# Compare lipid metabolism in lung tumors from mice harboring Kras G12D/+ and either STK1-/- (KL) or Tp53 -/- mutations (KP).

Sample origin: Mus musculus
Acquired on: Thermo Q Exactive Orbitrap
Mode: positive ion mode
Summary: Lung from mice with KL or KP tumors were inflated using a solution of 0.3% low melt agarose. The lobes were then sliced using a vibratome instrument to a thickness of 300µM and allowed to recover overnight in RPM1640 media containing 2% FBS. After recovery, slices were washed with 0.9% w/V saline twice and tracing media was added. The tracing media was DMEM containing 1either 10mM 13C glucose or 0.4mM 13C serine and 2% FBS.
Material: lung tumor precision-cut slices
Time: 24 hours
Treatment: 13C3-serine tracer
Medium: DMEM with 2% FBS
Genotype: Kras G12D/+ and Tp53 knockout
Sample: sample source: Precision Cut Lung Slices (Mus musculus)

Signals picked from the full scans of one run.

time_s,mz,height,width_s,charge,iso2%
748,886.631,2.8e6,6,1,19
748,1531.145,2.7e6,5,1,32
748,1466.152,2.7e6,4,1,37
748,819.571,1.4e6,4,-,-
748,830.007,1.3e6,6,-,-
748,1527.220,1.3e6,4,-,-
748,1507.094,1.1e6,7,-,-
748,1576.208,9.6e5,5,-,-
748,604.520,6.4e5,3,-,-
748,708.544,6.3e5,4,-,-
748,858.659,5.4e5,6,-,-
748,628.523,5.2e5,5,-,-
748,1452.136,4.4e6,7,1,-
748,790.535,3.8e6,8,-,-
748,903.036,2.9e6,5,2,-
748,756.589,1.3e6,5,1,-
748,606.509,1.2e6,7,1,-
748,767.606,1.1e6,6,-,-
748,806.606,1.0e6,14,-,-
748,1490.102,8.1e5,3,-,-
748,704.578,7.9e5,7,-,-
748,764.616,6.9e5,6,-,-
748,603.501,6.0e5,7,-,-
749,1463.124,4.1e6,5,1,-
749,512.197,2.1e6,8,-,-
749,1444.072,9.7e5,5,1,-
749,743.541,6.9e5,5,-,-
749,1484.101,6.5e5,5,-,-
749,1531.187,5.0e6,10,-,-
749,582.509,3.9e6,7,-,-
749,1337.866,3.7e6,10,-,-
749,714.543,1.7e6,7,1,-
749,830.509,1.3e6,8,-,-
749,840.647,9.5e5,5,-,-
749,731.691,9.4e5,12,-,-
749,1577.204,7.6e5,7,-,-
749,840.574,6.7e5,12,-,-
750,778.575,3.2e6,10,-,-
750,818.569,1.4e6,7,-,-
750,1339.872,1.3e6,13,-,-
750,902.808,7.1e5,4,-,-
750,1563.116,6.8e5,4,-,-
750,1420.073,6.8e5,4,-,-
750,1470.128,6.8e5,3,-,-
750,784.612,6.3e5,6,-,-
750,547.472,3.3e6,6,1,-
750,1480.163,2.0e6,8,-,-
750,742.619,8.6e5,8,-,-
750,772.640,8.1e5,6,-,-
750,1606.169,7.8e5,4,-,-
750,627.507,6.4e5,3,-,-
751,1489.138,2.8e6,12,1,-
751,873.763,2.0e6,13,-,-
751,583.512,1.7e6,6,-,-
751,1465.136,1.5e6,6,-,-
751,1561.197,7.8e5,4,-,-
751,1523.172,6.4e5,5,-,-
751,888.687,6.2e5,5,-,-
751,1134.786,5.3e5,4,-,-
751,779.578,1.9e6,6,-,-
751,1494.184,1.2e6,4,1,-
751,1293.877,1.0e6,10,1,-
751,1589.225,6.3e5,3,-,-
752,782.605,4.7e6,5,1,-
752,678.544,4.3e6,5,1,-
752,1532.193,3.7e6,6,1,-
752,537.535,3.5e6,5,1,-
752,904.814,1.3e6,24,1,-
752,1554.186,1.2e6,8,1,-
752,1492.167,8.7e5,5,1,-
752,764.522,7.6e5,8,-,-
752,1564.120,7.4e5,3,-,-
752,844.585,6.0e5,7,-,-
752,1615.240,5.2e5,4,-,-
752,742.573,5.3e6,7,1,-
752,656.524,3.9e6,6,1,-
752,1454.148,2.4e6,8,1,-
752,771.636,2.1e6,5,-,-
752,765.679,1.8e6,9,1,-
752,1497.198,1.6e6,3,1,-
752,758.605,1.6e6,7,-,-
752,970.718,1.5e6,5,1,-
752,1565.224,1.1e6,5,1,-
752,813.546,1.1e6,8,-,-
752,1462.159,1.0e6,7,-,-
752,887.684,9.9e5,9,-,-
752,858.598,8.8e5,7,1,-
752,538.555,8.1e5,12,-,-
752,596.566,6.8e5,3,-,-
752,1549.188,6.5e5,2,-,-
753,1499.212,2.1e6,5,1,42
753,825.773,1.6e6,25,-,-
753,521.529,1.3e6,9,1,-
753,818.589,7.4e5,6,-,-
753,1590.228,6.9e5,4,-,-
753,732.608,5.3e5,3,-,-
754,778.625,2.8e6,7,-,-
754,826.676,2.0e6,6,1,-
754,764.559,1.8e6,9,1,-
754,1514.193,6.3e5,7,-,-
754,748.981,6.1e5,5,-,-
754,1442.094,5.9e5,9,-,-
754,816.553,5.8e5,5,-,-
754,1496.955,5.2e5,4,-,-
754,764.676,3.2e6,12,-,-
754,684.202,2.9e6,5,1,43
754,1470.088,2.5e6,6,1,-
754,1481.169,2.2e6,8,1,36
754,1420.111,1.9e6,5,1,-
754,1446.086,1.8e6,5,1,39
754,1512.138,1.6e6,4,1,-
754,1496.103,1.5e6,5,1,-
754,956.806,1.2e6,23,-,-
754,754.536,6.0e5,6,-,-
755,730.540,5.3e6,5,1,-
755,863.684,2.7e6,6,1,33
755,1422.124,2.6e6,6,1,50
755,1464.173,2.3e6,7,1,-
755,694.598,1.5e6,6,1,-
755,1446.128,1.5e6,4,1,-
755,1463.162,1.3e6,6,-,-
755,1439.118,9.0e5,3,1,-
755,1427.066,8.8e5,6,1,-
755,1476.135,8.4e5,4,1,-
755,802.574,8.0e5,6,1,-
755,875.709,7.2e5,10,-,-
755,577.574,6.2e5,15,-,-
755,894.754,1.2e6,16,-,-
755,828.641,1.1e6,6,-,-
755,1605.279,7.4e5,6,-,-
755,810.744,6.7e5,16,-,-
756,561.524,4.6e6,6,1,-
756,559.544,1.0e6,8,-,-
756,1437.108,9.7e5,8,-,-
756,1540.205,6.9e5,5,-,-
756,1492.093,6.3e5,2,-,-
756,1531.263,5.7e5,5,1,-
756,1473.145,5.2e5,4,-,-
756,797.652,5.4e6,6,1,18
756,1490.187,1.2e6,7,1,-
756,1426.063,1.1e6,6,-,-
756,950.779,7.0e5,12,-,-
756,1581.205,6.1e5,8,-,-
756,836.543,5.4e5,5,-,-
756,684.523,5.4e5,4,-,-
757,575.540,4.3e6,5,1,-
757,1454.095,4.3e6,4,1,55
757,906.791,2.2e6,17,1,-
757,1466.185,1.6e6,6,1,-
757,615.498,1.4e6,6,1,-
757,974.816,5.3e5,5,-,-
757,660.541,5.5e6,6,1,-
757,540.503,4.6e6,5,1,-
757,758.641,1.2e6,7,-,-
757,1436.103,1.1e6,8,-,-
757,1606.282,1.0e6,6,-,-
757,597.487,9.2e5,7,-,-
757,554.550,7.5e5,3,-,-
757,576.506,6.7e5,13,-,-
757,709.549,6.2e5,3,-,-
757,1007.882,6.1e5,4,-,-
758,950.817,1.6e6,19,-,-
758,689.513,1.5e6,6,1,-
758,1499.163,1.0e6,9,-,-
758,738.624,9.2e5,4,-,-
758,895.757,8.7e5,14,-,-
758,591.498,8.5e5,9,-,-
758,804.575,7.7e5,4,-,-
758,853.716,5.2e5,5,-,-
758,1407.094,2.0e6,6,1,34
758,1448.139,2.0e6,6,1,44
758,893.832,1.9e6,19,-,-
758,576.571,1.3e6,20,-,-
758,1565.170,9.8e5,13,-,-
758,954.830,9.3e5,23,1,-
758,808.621,7.9e5,7,-,-
758,933.865,5.8e5,9,-,-
759,1472.099,1.9e6,9,1,43
759,876.765,6.5e5,2,-,-
759,573.487,4.3e6,6,1,-
759,757.637,3.4e6,7,-,-
759,685.435,2.2e6,5,1,-
759,848.616,1.9e6,5,1,-
759,1478.094,1.7e6,6,1,-
759,951.820,1.5e6,12,-,-
759,1511.208,1.4e6,5,-,-
759,846.637,1.4e6,5,-,-
759,722.501,1.2e6,5,-,-
759,598.540,1.1e6,7,-,-
759,607.379,9.5e5,6,-,-
759,1325.901,9.1e5,4,1,-
759,845.609,8.0e5,10,-,-
759,1175.814,8.0e5,4,-,-
759,731.491,7.7e5,3,-,-
759,949.794,7.6e5,13,-,-
759,1364.990,7.5e5,3,1,-
759,908.796,7.2e5,4,-,-
759,927.732,6.7e5,17,-,-
759,912.648,6.6e5,4,-,-
759,1109.775,6.5e5,4,-,-
759,990.745,6.3e5,4,-,-
760,563.540,2.0e6,6,1,-
760,894.835,1.3e6,12,-,-
760,1586.223,9.4e5,3,-,-
760,1546.118,7.7e5,5,1,-
760,1542.961,6.3e5,4,-,-
760,1430.093,6.1e5,9,1,-
760,1500.170,5.8e5,3,-,-
760,1563.156,5.2e5,7,-,-
760,607.391,1.9e6,5,-,-
760,1457.111,1.6e6,10,1,34
760,781.619,1.0e6,6,1,-
760,551.328,7.4e5,4,-,-
760,790.574,6.6e5,6,-,-
760,1625.228,6.5e5,4,-,-
760,1529.172,5.2e5,2,-,-
761,948.791,3.1e6,16,-,-
761,1583.218,2.2e6,8,1,-
761,799.630,1.8e6,5,-,-
761,798.540,1.8e6,6,1,-
761,844.605,1.6e6,8,-,-
761,953.826,1.5e6,29,-,-
761,835.668,1.2e6,7,1,-
761,936.750,9.7e5,9,-,-
761,1588.166,8.4e5,4,1,-
761,964.780,8.3e5,5,-,-
761,788.543,7.8e5,14,-,-
761,745.668,6.6e5,13,-,-
761,1542.220,5.4e5,7,-,-
761,730.563,3.0e6,7,-,-
761,1508.198,2.6e6,5,1,81
761,1539.155,2.2e6,5,-,-
761,1228.997,1.5e6,3,1,-
761,723.510,1.1e6,5,-,-
761,1108.772,1.1e6,5,-,-
761,624.236,9.4e5,4,-,-
761,691.621,9.1e5,18,-,-
761,1552.109,7.1e5,2,1,-
761,847.640,7.0e5,5,-,-
761,629.550,6.9e5,7,-,-
762,703.573,4.4e6,2,-,-
762,1467.152,8.5e5,5,-,-
762,577.518,7.4e5,7,-,-
762,687.495,1.0e6,5,1,-
762,845.608,8.5e5,7,-,-
762,868.686,5.6e5,9,-,-
762,1567.180,5.3e5,4,-,-
763,1574.210,3.0e6,5,1,-
763,665.513,2.8e6,6,1,-
763,1538.151,2.1e6,6,-,-
763,1134.788,1.9e6,5,1,37
763,932.863,7.7e5,22,-,-
763,823.667,7.1e5,6,-,-
763,1480.109,2.0e6,10,-,-
763,647.503,1.5e6,6,1,-
763,1464.135,1.4e6,6,1,98
763,1548.193,1.4e6,4,1,-
763,1522.118,1.1e6,6,1,-
763,579.534,7.9e5,6,-,-
763,1483.185,7.5e5,6,-,-
763,1521.231,7.2e5,3,1,-
764,801.619,4.5e6,12,1,-
764,1556.200,3.4e6,5,1,-
764,1496.161,1.6e6,6,1,78
764,1528.110,1.5e6,7,1,-
764,788.662,1.5e6,5,-,-
764,889.699,1.1e6,7,-,-
764,816.587,8.7e5,8,-,-
764,937.752,6.8e5,9,-,-
764,952.823,5.6e5,10,-,-
765,821.588,1.2e6,6,-,-
765,1564.165,1.1e6,10,-,-
765,1491.155,1.0e6,9,1,-
765,793.702,9.3e5,6,-,-
765,1487.124,7.2e5,5,-,-
765,620.524,6.3e5,5,-,-
765,611.539,2.4e6,6,1,-
765,800.556,1.9e6,6,1,-
765,1481.114,1.9e6,10,-,-
765,1534.212,1.2e6,4,1,-
766,802.574,1.3e6,7,-,-
766,889.651,6.9e5,13,-,-
766,1530.123,2.3e6,5,1,-
766,1600.223,1.1e6,13,-,-
766,1536.133,5.7e5,4,-,-
766,1547.247,5.5e5,8,-,-
767,623.503,2.1e6,6,-,-
767,820.585,2.1e6,10,-,-
767,1482.123,1.3e6,7,1,-
767,663.496,1.2e6,4,-,-
767,563.464,7.0e5,5,-,-
767,1591.186,5.8e5,3,-,-
767,690.543,5.8e5,7,-,-
767,641.513,5.0e6,5,1,15
767,882.754,4.7e6,22,1,-
767,780.589,4.3e6,6,1,-
767,782.650,1.9e6,5,-,-
767,598.604,9.4e5,4,-,-
767,803.577,6.8e5,8,1,-
767,963.794,6.5e5,6,-,-
767,817.591,6.4e5,7,-,-
767,852.743,5.5e5,8,-,-
768,774.627,3.4e6,11,-,-
768,1532.134,1.2e6,7,1,-
768,580.593,1.1e6,3,-,-
768,814.692,9.3e5,6,1,-
768,608.608,8.7e5,5,-,-
768,952.823,6.2e5,3,-,-
768,696.613,1.6e6,5,1,-
768,624.506,1.1e6,5,-,-
768,565.574,6.5e5,12,-,-
768,596.525,6.1e5,5,-,-
768,950.779,6.0e5,6,-,-
768,1006.880,5.5e5,7,-,-
769,1540.166,2.5e6,11,1,-
769,1507.127,2.4e6,7,1,-
769,520.472,1.5e6,5,-,-
769,807.634,1.3e6,5,1,-
769,1524.133,1.0e6,6,-,-
769,541.482,9.2e5,5,-,-
769,716.594,6.3e5,7,-,-
769,1550.209,4.4e6,6,1,47
769,1498.120,3.1e6,5,1,-
769,850.630,1.4e6,7,1,-
769,1601.227,1.2e6,10,-,-
769,1582.214,1.2e6,3,-,-
769,846.637,1.1e6,5,1,-
769,783.653,1.0e6,5,-,-
769,850.766,8.3e5,20,-,-
769,743.606,7.8e5,5,-,-
769,1484.136,6.7e5,6,1,-
769,639.495,6.1e5,4,-,-
770,1500.134,5.4e6,5,1,55
770,734.605,4.2e6,6,1,22
770,617.513,4.0e6,6,1,14
770,599.503,3.8e6,7,1,9
770,547.544,1.9e6,6,1,-
770,613.555,1.7e6,6,1,-
770,888.647,1.2e6,10,-,-
770,1518.174,1.2e6,13,-,-
770,1566.179,8.3e5,13,1,-
770,609.592,7.6e5,3,-,-
770,1542.183,5.0e6,4,1,39
770,1584.232,2.6e6,5,1,46
770,1561.233,1.3e6,6,-,-
770,1507.186,1.1e6,5,-,-
770,775.630,8.7e5,9,-,-
770,1525.137,7.7e5,7,1,-
770,1474.119,7.1e5,4,1,-
770,1599.213,6.2e5,6,-,-
770,827.634,5.8e5,3,-,-
771,1492.130,4.2e6,5,1,62
771,1574.264,1.7e6,7,-,-
771,770.557,1.2e6,7,-,-
771,1522.174,9.8e5,16,-,-
771,826.571,9.7e5,8,-,-
771,1540.220,5.6e5,5,-,-
771,771.628,1.1e6,6,-,-
771,1519.184,5.2e5,6,-,-
771,1568.190,5.2e5,3,-,-
772,592.566,3.8e6,7,1,-
772,574.555,3.4e6,6,1,-
772,759.609,7.3e5,10,-,-
772,810.745,5.5e5,5,-,-
772,646.612,5.5e5,5,-,-
772,790.654,2.8e6,5,1,28
772,1626.240,2.4e6,6,1,63
772,1573.261,1.7e6,8,-,-
772,564.571,1.7e6,12,-,-
772,1495.142,1.1e6,6,-,-
772,1523.178,9.6e5,17,-,-
773,1557.230,4.2e6,6,1,45
773,766.610,3.5e6,8,1,-
773,1565.233,1.7e6,7,1,64
773,709.559,1.5e6,10,-,-
773,1584.185,1.4e6,6,1,51
773,818.566,9.7e5,8,-,-
773,1575.268,9.4e5,8,-,-
773,605.539,5.7e5,2,-,-
773,605.514,5.6e5,6,-,-
773,1584.189,1.5e6,5,1,47
773,758.605,1.3e6,8,-,-
773,805.679,1.3e6,5,1,-
773,1607.244,1.2e6,5,1,65
773,655.565,1.2e6,5,1,-
773,860.612,1.1e6,5,1,-
773,1542.140,9.7e5,4,1,97
773,732.579,8.0e5,4,-,-
773,1342.893,5.5e5,7,-,-
773,1602.235,5.4e5,20,-,-
774,716.558,4.7e6,7,1,-
774,802.676,1.5e6,5,1,-
774,1563.220,1.1e6,8,1,-
774,1356.909,7.7e5,7,1,-
774,628.602,7.4e5,6,-,-
774,1649.293,1.4e6,6,1,72
774,849.623,8.6e5,9,-,-
774,808.622,5.4e5,5,-,-
775,1622.329,5.7e6,5,1,50
775,708.556,2.7e6,10,-,-
